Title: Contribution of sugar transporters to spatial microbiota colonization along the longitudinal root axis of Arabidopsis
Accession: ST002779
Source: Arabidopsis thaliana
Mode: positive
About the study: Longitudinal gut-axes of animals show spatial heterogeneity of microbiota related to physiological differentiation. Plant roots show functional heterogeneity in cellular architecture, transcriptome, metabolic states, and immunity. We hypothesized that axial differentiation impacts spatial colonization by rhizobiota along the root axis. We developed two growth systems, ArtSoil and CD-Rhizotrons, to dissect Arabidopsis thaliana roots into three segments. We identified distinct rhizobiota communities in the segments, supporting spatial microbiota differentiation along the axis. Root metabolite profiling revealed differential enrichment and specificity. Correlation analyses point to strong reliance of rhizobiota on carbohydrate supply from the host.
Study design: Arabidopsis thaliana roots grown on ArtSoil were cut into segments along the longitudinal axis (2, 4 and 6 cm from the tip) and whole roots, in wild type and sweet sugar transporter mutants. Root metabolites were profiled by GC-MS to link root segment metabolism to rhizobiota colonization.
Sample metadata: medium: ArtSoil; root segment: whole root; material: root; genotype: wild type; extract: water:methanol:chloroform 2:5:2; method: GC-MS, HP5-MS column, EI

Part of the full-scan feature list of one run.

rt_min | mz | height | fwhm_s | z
15.87 | 78.027 | 5.0e3 | 21 | -
15.87 | 174.060 | 4.3e3 | 2 | -
15.87 | 133.040 | 6.8e3 | 1 | -
15.88 | 383.155 | 1.2e4 | 2 | 1
15.90 | 290.125 | 7.0e3 | 2 | -
15.91 | 273.083 | 5.1e3 | 2 | -
15.92 | 308.152 | 2.4e4 | 2 | 1
15.92 | 146.062 | 1.2e4 | 2 | -
15.92 | 220.104 | 7.1e3 | 2 | -
15.92 | 100.057 | 4.7e3 | 2 | -
15.92 | 382.171 | 4.1e3 | 2 | -
15.93 | 437.205 | 1.8e4 | 12 | -
15.93 | 410.164 | 4.0e3 | 2 | 1
15.93 | 272.120 | 4.3e3 | 3 | -
15.93 | 119.036 | 4.0e3 | 5 | -
15.93 | 439.205 | 3.8e3 | 13 | -
15.93 | 243.121 | 1.4e4 | 1 | -
15.93 | 363.154 | 1.2e4 | 1 | -
15.93 | 347.153 | 4.9e3 | 13 | -
15.93 | 231.100 | 3.9e3 | 1 | -
15.94 | 323.129 | 1.1e4 | 5 | -
15.94 | 438.207 | 7.2e3 | 12 | -
15.94 | 338.138 | 5.0e3 | 2 | 1
15.96 | 324.127 | 6.5e3 | 5 | -
15.96 | 158.023 | 4.0e3 | 4 | -
15.96 | 466.191 | 6.6e3 | 5 | 1
15.96 | 376.140 | 5.0e3 | 5 | -
15.97 | 322.130 | 3.3e4 | 5 | -
15.97 | 262.088 | 1.9e4 | 5 | -
15.97 | 261.082 | 1.1e4 | 5 | -
15.97 | 263.090 | 5.8e3 | 5 | -
15.97 | 248.073 | 5.3e3 | 5 | -
15.97 | 351.132 | 8.7e3 | 5 | 1
15.97 | 277.148 | 8.4e3 | 5 | -
15.97 | 250.084 | 3.7e3 | 4 | -
15.98 | 307.156 | 1.5e4 | 5 | -
15.98 | 207.073 | 1.4e4 | 4 | -
15.98 | 103.058 | 3.3e4 | 5 | -
15.98 | 129.038 | 2.9e4 | 5 | -
15.98 | 157.069 | 1.8e4 | 5 | -
15.98 | 306.149 | 1.0e4 | 5 | -
15.98 | 163.094 | 8.7e3 | 4 | -
15.98 | 291.128 | 7.1e3 | 7 | 1
15.98 | 189.077 | 3.0e4 | 2 | 1
15.98 | 149.055 | 2.9e4 | 6 | -
15.98 | 219.108 | 2.8e4 | 5 | -
15.98 | 117.038 | 2.8e4 | 5 | 1
15.98 | 305.144 | 1.8e4 | 3 | -
15.98 | 133.047 | 1.6e4 | 5 | -
15.98 | 131.038 | 1.5e4 | 6 | 1
15.98 | 249.081 | 1.4e4 | 4 | -
15.98 | 221.086 | 1.2e4 | 3 | -
15.98 | 345.141 | 7.3e3 | 5 | -
15.98 | 155.075 | 5.7e3 | 1 | -
15.98 | 230.113 | 5.7e3 | 5 | -
15.98 | 287.097 | 5.0e3 | 4 | 1
15.98 | 130.065 | 4.9e3 | 2 | -
15.98 | 159.064 | 4.8e3 | 2 | -
15.98 | 101.041 | 4.8e3 | 5 | -
15.98 | 69.032 | 4.7e3 | 1 | -
15.98 | 150.053 | 3.8e3 | 6 | -
15.99 | 191.093 | 3.4e4 | 2 | 1
15.99 | 331.160 | 2.3e4 | 2 | -
15.99 | 133.015 | 1.7e4 | 5 | -
15.99 | 143.054 | 1.3e4 | 2 | 1
15.99 | 229.109 | 1.3e4 | 3 | -
15.99 | 332.164 | 1.2e4 | 2 | -
15.99 | 203.093 | 9.9e3 | 2 | -
15.99 | 245.113 | 9.8e3 | 2 | -
15.99 | 220.091 | 8.7e3 | 1 | -
15.99 | 159.031 | 6.9e3 | 2 | -
15.99 | 173.047 | 4.5e3 | 5 | -
15.99 | 241.108 | 4.5e3 | 2 | -
15.99 | 81.034 | 4.3e3 | 2 | -
15.99 | 145.016 | 4.0e3 | 3 | -
15.99 | 183.052 | 3.6e3 | 2 | -
16.10 | 245.106 | 6.2e3 | 2 | -
16.11 | 379.162 | 3.9e3 | 2 | -
16.11 | 205.100 | 2.4e4 | 2 | -
16.11 | 321.149 | 2.4e4 | 2 | -
16.11 | 206.099 | 9.6e3 | 2 | -
16.11 | 612.305 | 9.3e3 | 2 | -
16.11 | 215.093 | 8.1e3 | 2 | -
16.11 | 317.144 | 7.4e3 | 2 | -
16.11 | 304.136 | 6.5e3 | 2 | -
16.11 | 203.091 | 6.4e3 | 2 | -
16.11 | 117.034 | 5.4e3 | 2 | -
16.11 | 271.120 | 5.3e3 | 2 | 1
16.11 | 81.034 | 5.2e3 | 2 | -
16.11 | 175.060 | 4.3e3 | 2 | -
16.11 | 231.103 | 4.2e3 | 1 | -
16.11 | 303.130 | 3.7e3 | 2 | -
16.12 | 393.179 | 3.5e4 | 2 | 1
16.12 | 131.036 | 3.0e4 | 2 | 1
16.12 | 129.037 | 2.3e4 | 2 | -
16.12 | 293.140 | 2.0e4 | 2 | 1
16.12 | 189.078 | 1.9e4 | 2 | -
16.12 | 343.159 | 1.9e4 | 2 | 1
16.12 | 419.193 | 1.8e4 | 2 | 1
16.12 | 143.053 | 1.7e4 | 2 | 1
